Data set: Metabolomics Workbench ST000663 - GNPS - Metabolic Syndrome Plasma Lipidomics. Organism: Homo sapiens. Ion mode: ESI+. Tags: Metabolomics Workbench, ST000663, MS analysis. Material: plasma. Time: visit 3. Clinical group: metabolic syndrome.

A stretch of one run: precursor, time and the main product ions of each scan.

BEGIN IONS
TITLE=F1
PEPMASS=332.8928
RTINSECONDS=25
136.940 999
234.916 634
332.894 155
END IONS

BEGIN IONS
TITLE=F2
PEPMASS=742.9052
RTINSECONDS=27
218.941 224
300.946 417
316.920 385
398.922 187
464.950 300
480.923 519
562.929 561
578.902 298
644.940 171
742.905 999
END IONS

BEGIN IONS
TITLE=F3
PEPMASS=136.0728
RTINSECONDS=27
77.043 59
92.056 32
109.012 174
136.075 999
END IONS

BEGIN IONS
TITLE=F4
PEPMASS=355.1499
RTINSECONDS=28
114.894 67
136.941 147
212.848 50
247.094 52
273.085 62
273.110 58
273.172 62
294.930 999
309.007 78
338.090 107
END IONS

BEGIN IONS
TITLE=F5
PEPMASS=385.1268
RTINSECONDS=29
136.940 194
138.938 327
160.900 382
220.943 366
302.945 266
303.097 276
303.119 201
324.907 189
367.995 144
385.127 999
END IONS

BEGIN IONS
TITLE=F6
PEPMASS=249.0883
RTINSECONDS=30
103.062 21
128.953 47
133.059 48
212.842 61
249.087 999
END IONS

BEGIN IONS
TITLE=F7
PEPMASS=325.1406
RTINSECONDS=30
109.045 88
136.944 124
145.070 25
160.902 352
220.962 126
237.105 130
238.115 98
308.215 148
325.139 999
END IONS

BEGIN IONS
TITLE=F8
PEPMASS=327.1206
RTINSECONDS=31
98.987 136
152.058 230
153.071 67
174.993 88
237.129 74
245.032 57
250.102 76
253.175 77
310.163 85
327.125 999
END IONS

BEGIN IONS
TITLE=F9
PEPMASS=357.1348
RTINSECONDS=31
227.113 148
227.122 139
228.087 163
240.089 340
255.110 999
269.128 232
296.926 186
297.124 793
315.137 401
357.132 597
END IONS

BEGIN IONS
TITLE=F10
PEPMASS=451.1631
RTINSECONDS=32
112.896 144
175.013 86
181.022 44
275.063 54
321.034 97
331.133 251
390.972 64
390.988 64
395.104 276
451.162 999
END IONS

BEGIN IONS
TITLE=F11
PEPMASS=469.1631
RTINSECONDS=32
314.132 139
332.134 500
395.109 233
396.113 312
452.152 999
452.172 666
END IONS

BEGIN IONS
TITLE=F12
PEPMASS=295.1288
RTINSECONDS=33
95.085 72
109.062 92
119.085 80
133.062 187
136.938 249
137.097 69
235.044 226
249.223 70
277.222 316
295.133 999
END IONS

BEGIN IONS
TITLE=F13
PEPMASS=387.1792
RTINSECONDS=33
99.044 50
102.125 25
105.069 605
119.050 109
119.086 54
121.061 211
133.065 220
327.069 90
327.115 90
387.176 999
END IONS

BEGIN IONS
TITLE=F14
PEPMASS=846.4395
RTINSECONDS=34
119.086 136
135.080 46
281.138 101
415.210 999
432.237 422
846.439 136
END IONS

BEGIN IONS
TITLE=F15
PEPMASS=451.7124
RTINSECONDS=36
272.207 96
331.128 159
341.289 215
398.308 290
415.304 296
416.304 59
416.329 267
433.326 181
434.162 999
434.338 424
END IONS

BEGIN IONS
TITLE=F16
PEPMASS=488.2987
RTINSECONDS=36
74.098 267
119.087 54
135.082 47
415.220 51
488.298 999
END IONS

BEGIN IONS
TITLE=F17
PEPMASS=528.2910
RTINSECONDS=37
119.086 470
135.079 150
281.137 107
415.212 999
453.169 107
454.175 76
528.288 240
END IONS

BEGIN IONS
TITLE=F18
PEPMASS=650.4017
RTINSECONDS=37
119.086 154
219.174 500
236.169 49
415.211 559
428.159 49
432.231 195
453.178 67
454.162 51
456.167 76
650.395 999
END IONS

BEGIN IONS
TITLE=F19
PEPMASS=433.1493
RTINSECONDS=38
107.085 92
119.085 898
120.088 286
129.053 41
135.079 402
136.083 126
281.137 149
282.140 89
415.210 655
416.214 999
END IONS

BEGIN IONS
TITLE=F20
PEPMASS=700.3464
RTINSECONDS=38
201.053 74
286.143 999
453.167 131
454.169 239
700.339 59
END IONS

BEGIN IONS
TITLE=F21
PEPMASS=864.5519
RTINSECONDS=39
119.085 144
415.210 999
416.215 241
417.218 212
432.238 527
433.239 237
434.246 148
450.237 111
453.162 179
454.169 166
END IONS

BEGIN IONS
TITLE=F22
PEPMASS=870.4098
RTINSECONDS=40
453.167 192
454.170 400
455.168 999
456.170 785
END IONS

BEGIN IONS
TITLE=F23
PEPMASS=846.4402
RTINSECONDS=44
119.085 122
135.080 46
281.138 104
415.210 999
432.237 393
846.439 115
END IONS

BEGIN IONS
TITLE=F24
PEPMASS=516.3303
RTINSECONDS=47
102.128 835
410.180 42
439.221 56
474.148 75
481.301 50
516.331 999
END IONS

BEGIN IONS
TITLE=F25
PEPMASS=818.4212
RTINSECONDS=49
119.085 55
331.130 84
387.191 999
404.218 216
415.210 529
432.240 147
818.430 180
END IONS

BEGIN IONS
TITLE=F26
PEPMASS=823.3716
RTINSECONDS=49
409.175 169
437.193 999
453.166 190
454.171 46
455.169 80
823.379 255
END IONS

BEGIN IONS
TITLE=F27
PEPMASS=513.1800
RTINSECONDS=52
110.980 42
233.048 71
247.064 62
259.062 40
319.086 106
379.106 90
453.157 657
454.175 42
471.175 51
513.179 999
END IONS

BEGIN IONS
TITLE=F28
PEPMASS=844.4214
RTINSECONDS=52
119.085 83
263.128 69
279.123 201
413.195 591
415.209 999
430.220 178
432.235 281
438.193 43
844.426 234
END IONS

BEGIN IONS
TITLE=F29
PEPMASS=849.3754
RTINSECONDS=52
415.211 61
416.214 99
417.217 94
418.221 41
435.161 999
437.193 562
453.166 93
849.377 245
END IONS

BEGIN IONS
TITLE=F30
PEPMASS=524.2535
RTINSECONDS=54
331.130 160
377.092 84
387.195 94
395.101 256
433.155 110
451.165 999
507.222 50
524.254 76
END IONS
